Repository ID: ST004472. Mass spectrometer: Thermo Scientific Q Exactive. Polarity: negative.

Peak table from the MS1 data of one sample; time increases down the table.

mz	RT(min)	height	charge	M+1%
164.035	2.53	8.3e4	-	-
915.596	2.53	6.7e4	-	-
173.118	2.53	5.7e4	-	-
229.144	2.53	2.9e4	-	-
143.035	2.53	2.8e4	-	-
975.618	2.53	2.4e4	-	-
193.910	2.53	2.2e4	-	-
257.139	2.53	1.9e4	-	-
821.185	2.53	4.5e4	-	-
188.905	2.53	4.2e4	-	-
895.203	2.53	4.0e4	1	90
324.181	2.53	3.5e4	-	-
409.310	2.53	2.8e4	-	-
775.593	2.53	2.0e4	-	-
142.051	2.55	7.5e4	-	-
313.181	2.55	7.2e4	-	-
163.061	2.55	3.9e4	-	-
283.117	2.55	2.2e4	-	-
223.082	2.55	1.9e4	-	-
820.184	2.55	5.5e4	-	-
111.008	2.55	3.5e4	-	-
670.533	2.55	3.3e4	-	-
822.185	2.55	3.2e4	-	-
225.076	2.55	2.7e4	-	-
121.944	2.55	2.4e4	-	-
697.561	2.55	2.2e4	-	-
297.101	2.55	2.0e4	-	-
285.206	2.55	1.8e4	-	-
340.926	2.55	1.8e4	-	-
255.196	2.56	1.1e5	-	-
773.586	2.56	8.0e4	1	59
255.106	2.56	5.7e4	-	-
357.068	2.56	4.2e4	-	-
464.178	2.56	2.6e4	-	-
243.160	2.56	2.3e4	-	-
674.149	2.56	2.2e4	-	-
89.043	2.56	1.7e4	-	-
746.166	2.56	5.5e4	1	75
330.919	2.56	2.6e4	-	-
571.457	2.56	2.6e4	-	-
